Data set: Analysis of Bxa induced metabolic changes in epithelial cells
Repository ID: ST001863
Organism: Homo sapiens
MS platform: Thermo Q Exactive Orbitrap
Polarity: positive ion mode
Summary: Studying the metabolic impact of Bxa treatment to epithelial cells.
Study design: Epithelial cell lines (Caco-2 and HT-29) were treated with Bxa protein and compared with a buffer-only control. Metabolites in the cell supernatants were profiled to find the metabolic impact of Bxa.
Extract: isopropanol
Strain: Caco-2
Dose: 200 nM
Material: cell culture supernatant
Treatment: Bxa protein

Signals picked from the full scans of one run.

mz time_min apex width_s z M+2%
144.982 15.03 7.8e4 13 - -
214.084 15.03 1.9e4 11 - -
182.985 15.04 8.2e4 6 1 -
162.076 15.05 7.0e4 11 - -
163.133 15.06 1.9e5 1 - -
113.964 15.07 6.2e4 35 - -
159.969 15.07 5.8e4 52 - -
214.096 15.08 1.8e4 10 - -
158.027 15.10 1.8e5 4 - -
182.985 15.12 8.1e4 3 - -
163.133 15.13 1.9e5 7 - -
203.081 15.13 1.3e5 2 - -
144.982 15.14 7.7e4 11 - -
214.083 15.15 1.8e4 8 - -
182.985 15.15 8.2e4 3 - -
125.986 15.16 1.7e5 5 - -
203.081 15.16 1.3e5 3 - -
158.027 15.17 1.8e5 5 - -
74.096 15.17 8.1e4 23 1 -
182.985 15.23 8.0e4 3 1 -
125.986 15.24 1.7e5 4 - -
203.081 15.25 1.3e5 4 - -
144.982 15.25 7.2e4 4 - -
158.027 15.26 1.8e5 1 - -
214.084 15.28 1.8e4 8 - -
125.986 15.29 1.7e5 2 - -
144.982 15.32 6.8e4 1 - -
182.985 15.33 8.1e4 4 - -
163.133 15.34 1.9e5 4 - -
158.027 15.35 1.8e5 6 - -
125.986 15.35 1.7e5 4 - -
344.228 15.36 2.3e4 229 - -
203.081 15.37 1.3e5 8 - -
144.982 15.38 8.0e4 6 - -
158.027 15.39 1.8e5 1 - -
125.986 15.40 1.7e5 3 - -
182.985 15.40 8.1e4 4 - -
146.081 15.40 6.1e4 70 - -
158.027 15.41 1.8e5 2 - -
203.081 15.41 1.2e5 4 - -
163.133 15.42 1.8e5 1 - -
182.985 15.45 8.3e4 3 1 -
158.027 15.47 1.8e5 4 - -
132.102 15.47 9.7e4 30 - -
141.000 15.49 6.2e4 70 - -
271.917 15.49 2.4e4 215 - -
214.096 15.50 2.0e4 28 - -
158.027 15.50 1.8e5 4 - -
125.986 15.51 1.6e5 2 - -
144.982 15.51 8.1e4 13 - -
432.281 15.51 1.9e4 305 - -
203.081 15.51 1.3e5 4 - -
214.083 15.51 2.1e4 8 - -
163.133 15.53 1.9e5 2 - -
163.133 15.56 1.9e5 1 - -
203.081 15.56 1.3e5 3 - -
182.985 15.56 8.5e4 4 - -
399.251 15.57 3.6e4 360 - -
163.133 15.61 1.9e5 4 - -
182.985 15.61 8.2e4 6 - -
74.096 15.62 8.8e4 8 - -
125.986 15.64 1.6e5 3 - -
217.107 15.64 1.8e4 7 - -
158.027 15.65 1.9e5 1 - -
163.133 15.65 1.8e5 1 - -
74.096 15.68 8.6e4 10 - -
163.133 15.68 1.9e5 7 - -
125.986 15.68 1.7e5 3 - -
159.969 15.68 5.7e4 35 - -
203.081 15.69 1.3e5 3 - -
130.086 15.69 3.0e4 78 - -
113.964 15.70 6.3e4 24 - -
182.985 15.70 8.7e4 3 - -
203.081 15.72 1.3e5 7 - -
146.980 15.72 3.8e4 22 - -
125.986 15.73 1.7e5 3 - -
298.878 15.73 3.1e4 220 - -
158.027 15.74 1.9e5 6 - -
182.985 15.75 9.5e4 6 - -
125.986 15.76 1.7e5 3 - -
162.076 15.78 7.2e4 39 - -
158.027 15.81 1.9e5 2 - -
304.894 15.81 2.8e4 240 - -
187.999 15.81 2.5e4 172 - -
125.986 15.83 1.6e5 4 - -
366.865 15.83 2.1e4 235 - -
182.985 15.84 8.8e4 1 1 -
123.055 15.84 2.7e4 318 - -
159.969 15.85 5.1e4 4 - -
158.027 15.86 1.8e5 4 - -
125.986 15.87 1.6e5 1 - -
214.085 15.87 1.8e4 3 - -
141.001 15.95 7.7e4 1 - -
163.133 15.98 1.3e5 2 - -
141.000 15.98 1.2e5 2 - -
